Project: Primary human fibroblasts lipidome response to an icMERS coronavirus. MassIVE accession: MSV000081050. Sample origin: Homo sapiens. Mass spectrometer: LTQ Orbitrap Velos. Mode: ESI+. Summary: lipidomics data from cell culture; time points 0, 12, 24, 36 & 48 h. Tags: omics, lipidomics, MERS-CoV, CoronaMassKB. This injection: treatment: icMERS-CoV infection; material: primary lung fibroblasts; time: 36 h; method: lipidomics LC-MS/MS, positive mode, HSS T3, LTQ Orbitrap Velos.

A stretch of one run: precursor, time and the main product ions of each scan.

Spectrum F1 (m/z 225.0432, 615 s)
83.097[31] | 95.018[39] | 105.008[513] | 109.128[82] | 111.129[34] | 113.092[48] | 123.143[115] | 137.160[141] | 141.055[57] | 147.067[39]
149.152[57] | 167.160[77] | 169.093[59] | 179.215[84] | 189.153[209] | 207.161[999] | 208.043[62] | 208.994[350] | 210.988[120]

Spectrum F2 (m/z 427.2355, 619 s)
111.041[91] | 128.976[257] | 185.176[92] | 203.085[90] | 255.189[66] | 269.185[999] | 287.288[178] | 297.304[119] | 305.153[81] | 311.350[117]
315.254[260] | 326.354[53] | 353.409[59] | 367.298[331] | 369.270[97] | 381.368[65] | 382.447[70] | 391.323[61] | 395.463[132] | 399.401[54]
409.301[407] | 410.336[184]

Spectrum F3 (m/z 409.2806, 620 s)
187.090[53] | 255.227[143] | 269.256[56] | 271.190[80] | 286.316[42] | 287.230[71] | 293.258[42] | 311.377[48] | 321.306[51] | 325.106[46]
349.311[174] | 350.102[92] | 350.997[74] | 363.281[70] | 364.387[136] | 367.139[47] | 373.401[52] | 374.322[103] | 382.283[44] | 391.283[999]
392.372[311] | 400.999[103]

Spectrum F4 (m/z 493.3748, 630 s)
102.135[750] | 375.685[45] | 392.296[999] | 408.249[38] | 417.406[31] | 419.408[49] | 430.345[79] | 433.291[97] | 435.370[48] | 438.795[46]
447.370[82] | 448.427[279] | 457.561[42] | 465.272[30] | 475.442[226] | 476.460[102]

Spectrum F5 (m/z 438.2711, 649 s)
128.953[84] | 166.844[35] | 291.193[112] | 298.198[48] | 308.196[298] | 309.200[714] | 324.318[39] | 338.233[140] | 356.817[37] | 373.866[42]
374.240[52] | 375.247[579] | 392.255[50] | 393.257[999]

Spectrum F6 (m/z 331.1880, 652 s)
130.054[54] | 163.191[35] | 165.122[33] | 174.947[35] | 191.194[50] | 205.184[55] | 209.025[313] | 210.117[816] | 211.188[999] | 217.246[44]
227.265[39] | 252.845[124] | 253.964[45] | 255.036[46] | 270.308[108] | 271.247[518] | 272.969[35] | 274.300[56] | 275.230[80] | 285.337[56]
303.339[146] | 313.225[702]

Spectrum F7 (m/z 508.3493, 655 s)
132.005[193] | 193.194[139] | 239.245[157] | 276.937[136] | 319.377[240] | 338.327[351] | 402.478[143] | 408.860[137] | 419.133[122] | 420.666[125]
423.313[214] | 431.350[329] | 448.412[319] | 450.435[555] | 463.439[153] | 470.183[230] | 472.399[192] | 490.499[853] | 491.445[999] | 492.662[181]
499.524[394] | 502.741[357]

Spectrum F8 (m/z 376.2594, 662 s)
152.185[94] | 209.207[230] | 238.197[59] | 246.217[70] | 270.305[253] | 288.299[89] | 292.227[182] | 293.297[540] | 298.273[72] | 299.294[68]
303.210[72] | 306.254[376] | 313.292[118] | 316.979[61] | 331.250[597] | 334.317[124] | 341.366[72] | 344.324[61] | 346.356[85] | 358.276[999]
359.324[499] | 361.341[67]

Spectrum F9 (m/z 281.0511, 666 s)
123.090[35] | 127.036[55] | 139.155[43] | 145.157[145] | 151.126[39] | 169.147[32] | 179.096[31] | 205.232[37] | 207.251[88] | 221.156[68]
223.230[61] | 225.283[83] | 235.226[93] | 237.173[42] | 245.155[314] | 249.220[68] | 253.251[39] | 263.241[999]

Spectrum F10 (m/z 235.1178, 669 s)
85.094[34] | 97.056[262] | 113.065[123] | 118.120[258] | 122.017[30] | 123.074[101] | 135.088[325] | 137.026[94] | 149.079[129] | 151.087[240]
165.051[267] | 175.127[182] | 177.108[118] | 179.059[796] | 189.134[93] | 193.119[228] | 199.210[50] | 203.108[41] | 207.232[152] | 217.145[999]

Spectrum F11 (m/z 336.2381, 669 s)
103.867[700] | 106.851[700] | 117.054[999] | 134.089[723] | 210.157[651] | 328.999[711]

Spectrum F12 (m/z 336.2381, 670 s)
210.174[32] | 218.222[37] | 235.101[120] | 291.236[999] | 308.361[34] | 318.360[232] | 319.386[60]

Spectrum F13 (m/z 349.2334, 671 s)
123.160[56] | 149.077[295] | 156.005[52] | 191.200[42] | 195.199[110] | 207.236[53] | 215.107[62] | 229.130[51] | 237.117[44] | 261.290[44]
265.055[95] | 271.224[67] | 275.264[121] | 279.170[51] | 287.157[67] | 291.351[72] | 293.124[108] | 303.365[66] | 307.338[92] | 315.341[90]
331.268[999] | 340.221[103]

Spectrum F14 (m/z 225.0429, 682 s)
81.088[32] | 97.132[31] | 105.063[431] | 109.084[65] | 111.046[76] | 113.009[45] | 120.997[35] | 123.061[74] | 137.094[37] | 141.043[55]
149.093[57] | 151.108[154] | 167.129[30] | 169.059[88] | 179.162[167] | 189.166[90] | 193.125[37] | 207.125[999] | 208.967[83]

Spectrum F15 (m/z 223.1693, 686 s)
97.034[46] | 98.990[45] | 111.102[60] | 121.113[57] | 123.059[64] | 125.080[130] | 137.111[97] | 139.143[416] | 141.155[56] | 149.148[120]
151.116[74] | 153.099[288] | 163.212[184] | 164.964[94] | 167.121[413] | 177.115[297] | 179.088[54] | 181.175[80] | 186.963[80] | 205.150[999]
207.011[997] | 209.065[215]

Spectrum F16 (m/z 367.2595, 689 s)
149.084[96] | 160.110[61] | 179.214[54] | 205.128[56] | 213.097[64] | 225.249[63] | 229.160[59] | 237.134[60] | 245.125[159] | 279.260[49]
293.232[58] | 307.304[143] | 309.156[556] | 311.136[67] | 321.258[120] | 323.056[53] | 325.139[52] | 331.334[122] | 335.280[91] | 340.078[169]
349.260[999] | 350.311[53]

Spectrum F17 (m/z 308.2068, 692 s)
95.086[74] | 105.036[85] | 128.953[136] | 162.011[81] | 207.113[999] | 224.140[654] | 252.160[304]

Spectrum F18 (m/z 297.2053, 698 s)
171.103[31] | 181.137[52] | 195.176[64] | 205.213[51] | 209.144[56] | 219.131[62] | 223.209[40] | 233.244[190] | 237.234[99] | 247.264[33]
255.171[162] | 261.298[125] | 265.301[82] | 279.291[999] | 280.263[44] | 281.143[203]

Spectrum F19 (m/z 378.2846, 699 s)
111.975[80] | 144.023[117] | 146.973[77] | 179.191[87] | 237.915[89] | 242.156[85] | 247.056[79] | 265.185[180] | 295.161[123] | 298.182[184]
305.138[138] | 315.206[92] | 318.143[145] | 320.311[89] | 322.185[158] | 332.250[111] | 333.273[242] | 334.105[144] | 344.330[141] | 349.344[100]
360.346[999] | 361.284[781]

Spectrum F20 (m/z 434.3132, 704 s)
150.015[123] | 171.167[306] | 185.155[123] | 210.117[178] | 288.270[134] | 304.288[158] | 322.119[179] | 323.110[273] | 329.384[178] | 332.330[157]
343.896[127] | 350.242[175] | 360.395[110] | 375.246[198] | 376.360[999] | 377.376[154] | 388.431[271] | 402.390[180] | 403.246[200] | 417.364[807]
419.479[147] | 425.763[377]

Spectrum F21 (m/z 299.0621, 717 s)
99.119[66] | 141.077[172] | 149.178[79] | 155.055[192] | 177.000[621] | 183.020[102] | 193.115[69] | 197.141[297] | 199.064[248] | 215.101[98]
225.195[269] | 239.193[313] | 240.171[161] | 246.281[66] | 249.194[93] | 253.248[99] | 267.158[116] | 271.268[155] | 281.198[999] | 282.169[104]
283.009[527] | 285.093[103]

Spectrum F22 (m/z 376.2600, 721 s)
109.999[104] | 113.052[115] | 171.070[84] | 178.079[73] | 179.106[76] | 237.084[126] | 242.995[154] | 291.122[87] | 292.290[680] | 293.207[354]
302.221[206] | 303.341[100] | 304.187[131] | 306.178[598] | 313.247[125] | 314.248[98] | 316.108[177] | 327.250[106] | 341.339[233] | 358.321[999]
359.306[664] | 362.242[106]

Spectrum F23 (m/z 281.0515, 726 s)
109.084[34] | 123.092[68] | 149.128[37] | 151.156[53] | 153.086[48] | 161.135[57] | 163.197[31] | 165.127[46] | 167.208[33] | 169.208[40]
181.114[42] | 205.066[31] | 207.210[87] | 221.132[150] | 223.163[54] | 224.263[32] | 225.149[31] | 235.267[68] | 239.213[49] | 245.253[360]
263.233[999] | 264.218[35]

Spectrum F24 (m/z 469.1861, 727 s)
149.021[108] | 199.086[30] | 217.159[36] | 235.107[118] | 297.163[51] | 325.252[36] | 383.205[999] | 384.223[59] | 401.261[127] | 409.392[80]
411.428[42] | 423.453[44] | 433.268[41] | 451.454[232] | 452.466[214]

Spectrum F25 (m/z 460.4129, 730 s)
140.119[110] | 321.308[346] | 347.383[84] | 348.358[999] | 375.783[33] | 404.310[53] | 442.375[84] | 443.403[120]

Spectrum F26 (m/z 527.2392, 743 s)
122.977[233] | 177.085[203] | 254.241[461] | 291.247[197] | 321.050[298] | 377.035[296] | 407.317[592] | 426.284[268] | 439.133[202] | 442.334[225]
450.310[184] | 453.360[181] | 467.194[492] | 469.397[249] | 471.344[502] | 482.542[389] | 491.221[299] | 496.299[187] | 501.038[200] | 509.409[702]
510.409[999] | 519.339[545]

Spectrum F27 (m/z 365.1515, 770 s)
173.140[96] | 195.071[93] | 221.214[79] | 227.196[57] | 233.258[57] | 237.109[107] | 243.132[164] | 247.146[79] | 249.294[74] | 277.230[116]
291.108[87] | 293.145[85] | 303.140[72] | 305.315[109] | 307.222[387] | 319.313[253] | 323.277[120] | 329.350[201] | 335.338[78] | 337.356[53]
345.277[79] | 347.243[999]

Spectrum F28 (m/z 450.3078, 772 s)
293.728[38] | 309.280[130] | 364.711[52] | 365.323[91] | 366.165[49] | 369.291[38] | 371.171[37] | 377.344[32] | 390.159[65] | 391.318[147]
392.329[999] | 394.127[102] | 404.389[61] | 418.363[74] | 432.263[312] | 433.349[135]

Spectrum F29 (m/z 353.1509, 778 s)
122.977[52] | 138.121[82] | 153.066[54] | 158.920[53] | 194.889[59] | 209.127[190] | 213.115[61] | 233.155[124] | 236.165[71] | 237.193[67]
265.295[74] | 270.285[111] | 279.246[75] | 293.211[136] | 294.982[171] | 297.302[189] | 307.298[91] | 311.008[108] | 317.263[69] | 321.306[103]
325.365[61] | 335.347[999]

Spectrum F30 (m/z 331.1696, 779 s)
128.910[33] | 133.048[46] | 174.935[62] | 209.090[55] | 211.201[42] | 247.104[52] | 253.120[73] | 255.059[171] | 270.234[108] | 271.282[641]
285.280[56] | 289.321[66] | 295.178[999] | 303.267[115] | 306.228[49] | 313.312[848]

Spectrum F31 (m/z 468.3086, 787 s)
184.009[999] | 383.171[102] | 401.206[50] | 450.368[700] | 451.417[91]

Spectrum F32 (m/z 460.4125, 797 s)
140.143[263] | 209.152[17] | 321.276[122] | 347.291[67] | 348.287[323] | 460.412[999]

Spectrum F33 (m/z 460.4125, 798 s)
140.184[61] | 265.985[33] | 321.305[208] | 347.422[53] | 348.325[999] | 375.265[33] | 397.249[31] | 400.395[50] | 401.298[37] | 404.343[112]
415.293[48] | 442.314[85] | 443.369[172]

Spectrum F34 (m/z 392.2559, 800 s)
207.112[54] | 306.181[204] | 307.184[631] | 308.188[999] | 374.243[273]

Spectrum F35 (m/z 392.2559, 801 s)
306.222[60] | 307.181[215] | 308.194[253] | 374.249[999]

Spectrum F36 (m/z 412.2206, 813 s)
257.090[66] | 271.092[32] | 298.080[47] | 313.152[170] | 355.150[999] | 356.158[544] | 412.220[195]

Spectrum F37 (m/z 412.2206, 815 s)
313.207[90] | 355.124[296] | 356.147[999] | 357.136[41] | 369.277[119] | 394.367[59] | 395.376[69]

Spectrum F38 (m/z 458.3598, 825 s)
171.100[68] | 226.098[74] | 235.180[60] | 255.194[61] | 283.166[68] | 285.329[81] | 315.734[111] | 322.314[75] | 338.254[78] | 371.309[148]
373.390[87] | 381.331[70] | 387.352[127] | 395.332[128] | 399.374[297] | 400.330[760] | 413.504[104] | 423.340[84] | 440.349[335] | 441.381[474]
442.177[64] | 449.958[999]

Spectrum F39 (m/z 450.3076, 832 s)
91.870[138] | 121.137[119] | 123.130[124] | 145.185[132] | 151.195[131] | 163.016[275] | 164.819[121] | 220.035[149] | 236.060[116] | 308.197[999]
356.831[126] | 356.962[130] | 374.243[372] | 391.223[496] | 392.257[227] | 413.754[126] | 447.650[112]

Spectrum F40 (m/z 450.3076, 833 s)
309.021[127] | 365.167[35] | 377.272[31] | 390.181[41] | 391.203[139] | 392.243[999] | 393.139[50] | 394.165[53] | 432.355[347] | 433.401[134]
441.291[41]

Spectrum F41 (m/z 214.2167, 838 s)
60.083[406] | 67.999[92] | 74.034[95] | 100.058[241] | 116.012[154] | 158.045[865] | 158.866[62] | 168.054[366] | 169.199[49] | 182.100[102]
186.121[431] | 196.209[999] | 197.238[837]

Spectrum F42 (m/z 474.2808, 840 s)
123.049[62] | 125.060[34] | 169.960[167] | 288.075[69] | 389.185[60] | 418.384[43] | 429.170[49] | 439.300[57] | 456.279[144] | 457.293[999]

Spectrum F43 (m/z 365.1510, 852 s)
149.067[73] | 155.131[32] | 165.121[77] | 179.174[48] | 205.216[38] | 207.085[43] | 215.252[76] | 237.132[46] | 249.257[41] | 257.009[46]
263.163[38] | 275.174[43] | 281.352[61] | 289.155[59] | 305.285[226] | 307.241[230] | 321.266[43] | 323.328[110] | 329.293[103] | 333.279[73]
337.354[60] | 347.268[999]

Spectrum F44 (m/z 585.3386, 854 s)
159.034[45] | 216.070[739] | 298.185[55] | 324.258[33] | 331.214[44] | 371.235[999] | 453.421[70] | 538.481[100] | 567.425[63] | 568.516[253]

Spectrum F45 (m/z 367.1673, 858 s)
123.049[55] | 181.187[47] | 209.110[36] | 223.211[44] | 235.212[37] | 239.102[55] | 245.262[70] | 255.175[32] | 277.202[89] | 279.217[56]
293.201[49] | 307.314[193] | 309.196[433] | 311.197[66] | 321.379[78] | 322.325[34] | 331.384[88] | 332.364[38] | 339.363[36] | 340.154[122]
349.252[999] | 350.373[170]

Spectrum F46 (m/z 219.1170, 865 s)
91.013[889] | 92.017[77] | 109.133[31] | 121.051[51] | 123.151[51] | 135.103[275] | 140.985[999] | 145.187[166] | 149.177[343] | 159.059[136]
163.180[212] | 175.135[104] | 177.129[80] | 178.064[84] | 187.146[41] | 191.214[104] | 201.207[604]

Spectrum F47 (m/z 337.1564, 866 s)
109.094[39] | 123.002[65] | 149.091[97] | 151.168[56] | 177.154[35] | 191.145[66] | 207.138[32] | 209.198[46] | 221.143[43] | 249.137[59]
251.250[54] | 263.303[40] | 267.125[39] | 277.189[47] | 279.333[100] | 281.222[42] | 290.069[35] | 291.356[138] | 292.239[54] | 295.265[37]
301.359[195] | 319.298[999]

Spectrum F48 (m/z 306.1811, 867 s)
121.007[248] | 122.060[362] | 123.067[916] | 124.110[800] | 151.015[438] | 165.063[558] | 166.025[596] | 176.199[109] | 183.143[324] | 184.052[188]
200.892[199] | 212.243[156] | 213.229[672] | 221.120[134] | 222.119[763] | 223.049[999] | 260.283[133] | 264.065[151] | 265.107[166] | 288.283[955]
289.115[241] | 292.244[234]

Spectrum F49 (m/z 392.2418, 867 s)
207.113[89] | 224.140[37] | 290.182[111] | 306.182[194] | 307.184[486] | 308.196[999] | 374.244[375] | 392.247[336]

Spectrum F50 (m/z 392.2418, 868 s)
289.215[47] | 290.231[126] | 306.266[44] | 307.279[185] | 308.258[387] | 374.369[999]

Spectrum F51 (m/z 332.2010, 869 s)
149.072[144] | 167.194[59] | 176.093[123] | 197.095[102] | 211.142[45] | 218.250[78] | 219.265[109] | 220.121[73] | 229.116[56] | 247.079[48]
248.027[62] | 252.899[65] | 256.183[41] | 265.856[125] | 269.332[167] | 276.242[66] | 290.197[43] | 296.279[95] | 297.348[192] | 314.378[999]
315.387[222] | 324.292[58]

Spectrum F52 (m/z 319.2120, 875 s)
137.108[87] | 149.078[39] | 179.108[58] | 197.100[389] | 207.063[248] | 259.146[34] | 261.210[34] | 263.079[999] | 301.214[241]

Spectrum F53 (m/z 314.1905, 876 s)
91.054[243] | 105.033[408] | 128.953[158] | 149.060[130] | 151.922[86] | 193.102[95] | 194.103[115] | 202.922[274] | 210.101[99] | 255.889[684]
273.135[85] | 286.206[111] | 296.295[999]

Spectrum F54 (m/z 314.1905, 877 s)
219.074[308] | 279.257[36] | 297.227[999]

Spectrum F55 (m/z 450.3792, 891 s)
145.022[169] | 217.075[49] | 289.204[191] | 361.336[50] | 431.976[35] | 433.366[999]

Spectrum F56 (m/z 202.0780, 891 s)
142.159[40] | 202.078[999]

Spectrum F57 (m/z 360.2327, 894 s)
87.946[191] | 123.001[186] | 151.077[143] | 155.155[121] | 191.160[130] | 195.233[266] | 201.919[259] | 217.210[186] | 234.111[266] | 245.221[197]
258.215[252] | 273.717[218] | 279.227[416] | 290.209[208] | 299.240[309] | 303.180[134] | 304.281[221] | 307.173[184] | 325.245[194] | 342.354[999]
343.307[465] | 345.262[178]

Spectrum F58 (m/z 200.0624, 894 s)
199.054[21] | 199.112[6] | 199.148[6] | 200.006[6] | 200.014[5] | 200.022[6] | 200.032[7] | 200.062[999] | 200.101[10] | 200.126[6]
200.134[6] | 200.161[11] | 200.201[92] | 200.237[47]

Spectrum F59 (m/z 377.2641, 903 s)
123.038[57] | 155.010[38] | 157.105[36] | 203.192[44] | 227.156[63] | 230.201[50] | 263.242[60] | 279.105[48] | 280.274[39] | 296.179[45]
302.269[41] | 310.821[45] | 317.214[133] | 318.144[57] | 319.292[127] | 332.685[110] | 334.826[66] | 342.235[57] | 345.278[80] | 359.298[999]
360.292[157] | 368.919[41]

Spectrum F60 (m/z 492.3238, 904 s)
429.361[37] | 447.419[39] | 474.398[236] | 475.329[999] | 483.872[213]

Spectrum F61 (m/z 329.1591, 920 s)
98.984[766] | 109.926[38] | 119.085[35] | 128.953[64] | 135.080[58] | 149.060[57] | 187.112[226] | 209.097[137] | 226.885[169] | 245.117[127]
255.123[66] | 268.263[999] | 269.190[66]

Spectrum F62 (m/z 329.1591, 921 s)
156.962[44] | 175.017[55] | 187.146[77] | 197.076[48] | 209.189[44] | 213.032[281] | 216.997[206] | 245.113[40] | 251.125[208] | 253.016[321]
259.263[80] | 269.217[254] | 272.178[59] | 273.073[999] | 284.301[43] | 311.271[230] | 312.295[97]

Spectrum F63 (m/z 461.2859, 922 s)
140.129[82] | 208.989[61] | 271.758[70] | 307.239[63] | 317.374[68] | 322.380[182] | 329.225[56] | 348.283[856] | 349.427[141] | 359.419[79]
374.445[130] | 387.364[75] | 401.337[158] | 403.211[98] | 405.350[178] | 415.314[121] | 421.155[105] | 425.492[123] | 433.340[76] | 443.334[999]
444.423[202] | 452.906[113]
